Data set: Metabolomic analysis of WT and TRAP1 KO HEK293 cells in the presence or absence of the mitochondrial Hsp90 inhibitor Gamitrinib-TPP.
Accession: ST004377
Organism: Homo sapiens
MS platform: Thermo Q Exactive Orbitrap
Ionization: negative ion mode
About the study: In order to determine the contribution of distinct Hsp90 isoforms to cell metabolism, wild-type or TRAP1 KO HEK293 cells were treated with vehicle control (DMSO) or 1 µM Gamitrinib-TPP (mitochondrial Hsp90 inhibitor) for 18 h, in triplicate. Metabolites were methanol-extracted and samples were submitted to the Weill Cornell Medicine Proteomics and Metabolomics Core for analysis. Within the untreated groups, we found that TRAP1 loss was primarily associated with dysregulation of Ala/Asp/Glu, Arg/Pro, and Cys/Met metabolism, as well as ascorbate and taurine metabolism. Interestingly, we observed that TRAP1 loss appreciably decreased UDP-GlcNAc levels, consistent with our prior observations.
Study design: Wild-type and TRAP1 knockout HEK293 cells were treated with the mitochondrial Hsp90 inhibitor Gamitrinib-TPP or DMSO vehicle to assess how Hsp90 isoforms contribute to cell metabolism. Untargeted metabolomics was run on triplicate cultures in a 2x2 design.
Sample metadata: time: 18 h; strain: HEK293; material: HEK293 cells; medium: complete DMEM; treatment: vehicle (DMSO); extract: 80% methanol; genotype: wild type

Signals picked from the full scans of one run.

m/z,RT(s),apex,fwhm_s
82.066,976,3.3e4,22
230.013,977,5.2e4,25
160.044,977,5.0e4,30
126.056,979,1.8e5,38
149.061,979,3.0e4,290
270.006,980,4.3e4,20
172.966,981,2.8e4,12
76.970,983,3.3e4,7
347.060,984,9.1e4,28
243.075,984,6.7e4,26
145.092,984,3.8e4,16
145.104,984,3.6e4,22
313.931,985,6.0e4,47
233.030,985,4.2e4,16
265.057,986,2.0e5,28
313.186,986,1.4e5,21
203.057,986,7.8e4,29
145.093,986,3.7e4,28
235.954,988,1.7e5,52
233.924,988,1.0e5,63
397.041,988,8.8e4,30
287.912,988,5.0e4,56
167.046,988,3.7e4,211
364.889,988,3.4e4,53
429.064,988,3.1e4,28
240.019,988,2.9e4,14
379.030,988,2.8e4,28
134.025,988,2.8e4,37
140.010,988,2.7e4,58
241.086,989,1.8e5,33
172.965,989,2.9e4,20
451.046,989,2.7e4,25
309.105,990,7.7e4,28
385.016,990,5.6e4,25
146.096,990,5.3e4,28
185.091,990,4.1e4,26
141.023,990,3.1e4,14
369.042,990,3.0e4,24
391.108,990,2.8e4,24
140.995,992,3.4e4,191
286.912,993,2.8e5,59
209.934,993,1.3e5,64
135.031,993,4.7e4,11
211.931,996,5.2e4,64
155.009,1000,3.4e4,45
212.929,1000,3.4e4,63
156.944,1000,3.2e4,64
172.965,1001,3.2e4,23
124.991,1002,4.5e4,216
135.031,1002,4.0e4,8
155.947,1004,4.8e4,77
372.971,1004,3.1e4,14
164.036,1004,3.0e4,271
411.090,1004,2.7e4,40
233.978,1005,1.0e5,85
102.031,1005,3.0e4,152
141.012,1006,3.6e4,13
154.997,1006,3.4e4,195
172.952,1008,3.5e4,24
214.969,1010,4.6e4,80
135.031,1010,3.7e4,9
347.919,1013,3.7e4,111
343.064,1013,2.8e4,42
154.948,1014,3.9e5,10
174.955,1014,3.4e5,100
234.922,1014,5.9e4,60
275.005,1014,4.8e4,14
473.039,1014,4.6e4,15
408.879,1014,4.4e4,40
172.950,1014,3.7e4,89
76.970,1014,3.6e4,46
236.518,1014,3.5e4,15
302.001,1014,3.4e4,105
426.890,1014,3.4e4,47
209.081,1014,3.3e4,18
310.957,1014,2.8e4,40
288.909,1015,1.2e5,59
313.993,1015,6.4e4,14
277.090,1015,3.7e4,27
236.016,1017,2.7e5,15
337.111,1017,8.7e4,27
391.040,1017,4.5e4,30
172.966,1017,3.5e4,17
312.900,1017,3.0e4,59
271.082,1018,1.2e5,28
369.198,1018,3.8e4,18
419.114,1018,3.4e4,30
413.023,1018,3.4e4,25
119.039,1018,2.7e4,21
155.009,1019,3.3e4,50
156.078,1019,3.0e4,22
347.216,1019,3.0e4,15
255.108,1020,4.2e5,28
92.975,1020,3.6e5,365
293.064,1020,1.4e5,28
292.946,1020,1.3e5,67
194.914,1020,4.0e4,23
102.056,1020,3.8e4,325
195.086,1020,2.8e4,23
131.083,1022,2.3e5,28
375.067,1022,6.6e4,23
347.070,1022,4.6e4,31
135.031,1023,4.6e4,12
231.063,1023,3.3e4,26
194.896,1024,4.6e4,15
114.934,1026,9.4e4,39
173.046,1026,3.3e4,159
117.929,1027,2.2e5,40
290.894,1027,3.1e4,23
172.965,1027,2.9e4,13
131.091,1027,2.7e4,172
428.838,1028,5.7e4,57
172.952,1028,3.0e4,8
209.009,1028,2.8e4,13
192.912,1031,4.0e5,48
194.899,1031,5.5e4,24
118.927,1031,5.4e4,44
270.889,1032,7.9e4,53
474.843,1032,3.2e4,43
119.039,1032,2.9e4,16
238.981,1032,2.9e4,128
224.024,1032,2.7e4,9
396.865,1032,2.7e4,43
273.883,1033,3.5e5,53
196.904,1033,3.3e5,43
350.861,1033,2.7e5,53
274.881,1033,1.5e5,52
172.966,1033,2.7e4,5
176.895,1036,3.1e4,47
194.902,1037,1.2e5,18
135.032,1037,5.3e4,103
112.023,1037,3.0e4,40
71.014,1037,2.8e4,239
294.906,1037,2.8e4,108
141.011,1040,4.3e4,18
194.897,1041,5.5e4,24
360.935,1043,3.9e4,134
134.895,1044,5.1e4,36
284.041,1044,3.6e4,14
338.887,1044,3.0e4,8
173.009,1044,3.0e4,29
380.001,1044,2.8e4,8
419.988,1045,2.1e5,14
446.030,1045,5.4e4,16
641.138,1045,4.6e4,12
663.120,1045,2.8e4,8
364.027,1046,1.6e5,17
424.036,1046,1.3e5,20
483.986,1046,1.1e5,16
418.040,1046,5.9e4,16
291.028,1046,5.6e4,209
80.018,1046,5.6e4,16
380.030,1046,4.0e4,17
216.854,1046,3.4e4,34
196.062,1046,3.3e4,22
468.012,1046,3.0e4,16
260.910,1046,2.9e4,76
240.052,1048,3.4e5,17
462.004,1048,1.5e5,17
440.022,1048,1.0e5,17
274.873,1048,9.1e4,37
358.019,1048,8.2e4,16
424.048,1048,6.1e4,18
386.009,1048,5.5e4,17
408.891,1048,4.9e4,46
216.052,1048,4.4e4,18
423.040,1048,4.2e4,17
505.967,1048,3.7e4,16
155.009,1048,3.1e4,48
503.015,1048,3.1e4,12
172.970,1048,2.8e4,107
302.070,1048,2.7e4,10
110.025,1049,1.5e5,488
172.062,1049,4.4e4,360
320.088,1049,4.2e4,7
499.959,1049,3.5e4,13
124.052,1050,2.8e4,94
502.014,1052,1.2e5,22
335.902,1052,6.4e4,111
141.012,1052,4.1e4,26
579.993,1052,3.8e4,7
501.017,1052,3.7e4,24
142.026,1053,5.1e4,7
356.898,1053,3.1e4,55
155.010,1053,3.0e4,13
236.993,1054,3.7e4,122
134.025,1054,2.8e4,104
117.056,1056,2.1e5,366
141.023,1056,3.6e4,31
154.026,1056,3.0e4,172
342.979,1062,2.9e4,87
430.836,1064,2.7e4,17
124.040,1065,1.8e5,357
150.056,1065,2.8e4,77
240.871,1065,2.7e4,28
111.031,1065,2.7e4,178
155.009,1066,3.5e4,26
141.023,1066,3.4e4,12
276.950,1066,3.2e4,154
236.911,1067,2.9e4,73
